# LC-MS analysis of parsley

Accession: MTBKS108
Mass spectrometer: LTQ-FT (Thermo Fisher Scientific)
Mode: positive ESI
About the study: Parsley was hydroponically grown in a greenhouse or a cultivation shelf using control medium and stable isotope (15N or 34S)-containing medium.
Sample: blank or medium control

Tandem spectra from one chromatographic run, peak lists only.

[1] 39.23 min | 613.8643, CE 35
222.994 30
361.271 74
410.198 40
446.529 46
451.497 49
481.045 36
526.321 100
567.867 36
578.117 39
599.339 81

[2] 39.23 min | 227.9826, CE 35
186.969 100
209.244 5
210.107 9

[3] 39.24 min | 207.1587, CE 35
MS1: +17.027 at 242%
88.995 26
132.988 52
145.051 31
150.978 100
189.190 12

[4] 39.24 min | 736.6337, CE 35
634.094 88
638.388 100
689.833 71
718.801 81

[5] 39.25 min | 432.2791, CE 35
415.233 100

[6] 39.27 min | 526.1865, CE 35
173.986 47
283.884 32
314.112 32
350.195 70
403.845 54
480.058 100
482.100 82
484.797 37
491.323 82
507.991 98

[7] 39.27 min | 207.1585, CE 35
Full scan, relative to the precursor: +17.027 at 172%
89.045 19
133.048 53
144.972 32
151.051 100
189.074 9

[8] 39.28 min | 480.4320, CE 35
381.006 63
389.730 75
395.373 94
419.901 43
421.130 69
423.971 46
433.484 69
434.130 46
434.820 52
462.151 100

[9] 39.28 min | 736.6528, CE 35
699.999 39
704.885 71
717.856 100
718.461 82

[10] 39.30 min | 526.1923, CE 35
250.169 12
338.080 15
404.899 14
465.121 8
485.104 23
507.842 100
509.042 9

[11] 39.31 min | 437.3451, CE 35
148.937 4
391.398 29
392.023 100
395.718 7
420.790 3

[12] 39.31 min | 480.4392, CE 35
321.371 50
362.945 39
381.144 42
382.105 50
387.394 100
392.462 48
433.885 92
435.845 82
462.114 90
463.309 57

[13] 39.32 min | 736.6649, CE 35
498.424 33
507.780 47
533.492 88
650.639 41
678.331 37
688.804 61
692.417 64
700.094 100
700.824 26
718.217 55

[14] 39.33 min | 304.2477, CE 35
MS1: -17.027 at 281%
116.134 7
182.983 21
240.958 48
245.076 6
258.835 85
262.211 9
262.928 41
268.714 11
285.912 62
286.953 100

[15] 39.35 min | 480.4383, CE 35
233.243 29
256.956 20
351.065 29
398.893 25
417.238 42
436.981 22
438.927 100
444.133 52
444.784 38
462.078 86

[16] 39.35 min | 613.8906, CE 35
357.009 22
475.266 33
498.099 19
514.696 38
567.911 71
595.126 100
595.938 33
597.253 22

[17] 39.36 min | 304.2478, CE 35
139.152 7
183.086 29
186.190 9
223.142 10
240.921 58
259.111 61
262.914 77
263.955 9
286.189 100
287.044 81

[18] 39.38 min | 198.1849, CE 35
69.019 55
81.008 39
82.974 100
93.016 46
94.882 51
97.116 83
107.001 43
110.980 36
114.058 32
121.061 55

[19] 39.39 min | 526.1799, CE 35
388.383 7
430.997 17
440.967 18
466.192 18
476.881 10
479.673 38
483.020 19
489.977 36
507.765 100
508.736 23

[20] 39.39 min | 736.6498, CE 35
546.515 35
608.171 40
638.867 37
658.514 14
662.767 14
718.697 25
720.795 32
727.251 100

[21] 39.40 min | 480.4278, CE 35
294.117 46
380.418 25
390.398 93
427.158 60
433.993 100
439.078 24
457.087 38
462.046 40
463.166 69
468.788 83

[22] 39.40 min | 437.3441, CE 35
150.041 5
377.336 6
391.377 26
392.125 100
395.964 5
419.067 8
420.124 8

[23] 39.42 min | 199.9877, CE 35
158.877 100
182.118 4

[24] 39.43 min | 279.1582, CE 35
148.980 25
166.936 16
202.882 3
204.803 100
243.169 4
261.163 24

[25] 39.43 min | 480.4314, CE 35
196.000 25
271.099 37
273.231 35
383.315 29
398.849 60
417.138 45
434.196 39
439.006 100
461.834 52
463.086 64

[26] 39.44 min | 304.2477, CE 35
183.120 20
185.175 9
198.986 14
241.136 64
257.960 11
258.930 45
262.955 41
274.195 8
286.130 40
286.924 100

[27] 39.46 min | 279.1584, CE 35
149.032 34
166.893 8
201.198 3
204.909 100
221.268 5
243.100 9
261.216 17

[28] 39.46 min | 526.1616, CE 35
404.278 39
428.262 48
462.071 30
467.927 91
476.777 66
482.428 72
483.345 100
484.707 49
495.699 86
508.154 46

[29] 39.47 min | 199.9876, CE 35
158.846 100
182.016 4

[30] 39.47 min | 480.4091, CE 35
152.964 21
254.877 20
347.773 36
350.014 60
417.120 18
439.322 17
440.077 27
457.531 16
462.242 100
463.187 11

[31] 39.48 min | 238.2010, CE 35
166.970 4
179.019 4
193.164 100
196.040 5
196.793 14
206.976 18
220.149 19
221.033 7

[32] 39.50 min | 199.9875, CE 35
158.843 100
182.042 3

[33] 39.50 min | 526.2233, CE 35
234.033 66
393.971 82
414.119 53
482.878 89
483.954 93
494.194 79
508.310 100

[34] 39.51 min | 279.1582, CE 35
148.991 33
166.991 10
204.790 100
222.875 4
233.044 5
243.130 5
261.184 12

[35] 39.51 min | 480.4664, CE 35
161.164 14
267.844 37
334.914 37
373.180 32
408.007 17
417.143 39
426.719 21
434.815 77
450.395 17
462.310 100

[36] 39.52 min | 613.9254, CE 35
357.277 40
358.115 25
431.308 33
461.844 65
515.503 28
569.009 100
596.142 29
597.217 23

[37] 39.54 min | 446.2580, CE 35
429.161 100

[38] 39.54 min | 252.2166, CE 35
150.971 6
205.967 5
207.104 100
210.217 3
210.968 29
228.779 5
233.985 17
234.951 5

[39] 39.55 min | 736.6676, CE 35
450.688 42
599.586 46
610.720 26
636.617 100
672.849 78
689.978 75
721.444 34

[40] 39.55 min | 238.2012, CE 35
168.147 5
175.094 4
193.063 100
195.964 3
196.869 3
207.149 6
220.119 7
221.068 5

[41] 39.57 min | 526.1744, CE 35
332.751 49
368.048 20
463.042 100
480.247 22
483.122 53
495.785 50
497.364 18

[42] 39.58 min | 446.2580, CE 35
411.142 7
429.163 100

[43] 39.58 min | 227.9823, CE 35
186.904 100
209.034 6
210.123 12

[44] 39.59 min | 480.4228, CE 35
164.991 64
299.317 52
420.871 56
427.308 92
435.053 40
436.351 98
437.290 91
438.938 87
451.817 54
460.747 100

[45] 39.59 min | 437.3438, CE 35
217.182 3
253.266 4
279.020 5
279.717 5
281.169 7
323.330 4
373.322 5
391.387 34
392.102 100
419.188 9

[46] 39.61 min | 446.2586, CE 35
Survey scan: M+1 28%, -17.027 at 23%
411.246 3
429.175 100

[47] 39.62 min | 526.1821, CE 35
243.919 9
258.174 27
410.957 17
466.919 46
477.495 100
485.015 15
509.437 14

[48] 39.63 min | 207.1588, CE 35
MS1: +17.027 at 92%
88.897 25
132.965 54
145.038 39
151.048 100
189.079 12

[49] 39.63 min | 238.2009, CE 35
168.083 5
174.965 4
192.999 100
197.023 8
206.983 6
220.112 8

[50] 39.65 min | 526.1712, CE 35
237.196 70
430.179 64
434.168 36
451.532 39
476.894 41
480.266 100
482.488 60
497.765 47
507.768 81
511.612 39

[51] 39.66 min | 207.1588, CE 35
88.999 20
133.033 52
144.959 31
151.069 100
189.062 10

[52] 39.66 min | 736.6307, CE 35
244.917 28
485.497 50
590.003 94
634.562 23
663.999 61
706.275 44
718.080 100

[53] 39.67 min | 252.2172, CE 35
133.086 4
151.083 3
192.098 3
207.083 100
210.036 3
210.987 32
224.193 5
228.817 4
234.021 24

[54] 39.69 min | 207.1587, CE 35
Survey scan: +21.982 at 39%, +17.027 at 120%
88.879 22
132.946 53
145.034 29
151.053 100
189.125 10

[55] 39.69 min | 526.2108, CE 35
402.895 49
422.149 24
435.200 21
437.043 57
438.920 36
446.998 25
466.212 100
502.289 22
504.289 41
508.256 99

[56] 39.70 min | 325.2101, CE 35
213.016 3
268.294 41
269.188 100
278.839 5
307.073 7

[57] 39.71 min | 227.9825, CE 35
186.852 100
191.203 4
209.061 7
210.165 8
211.048 4

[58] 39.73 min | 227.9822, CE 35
186.852 100
209.016 4
210.099 5

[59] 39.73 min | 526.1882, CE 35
279.174 32
417.083 100
420.861 41
425.883 44
441.402 44
466.928 25
480.057 83
481.990 23
484.660 49
508.093 60

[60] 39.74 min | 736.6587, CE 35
390.300 42
632.811 100
638.901 62
658.821 46
674.621 27
717.812 84
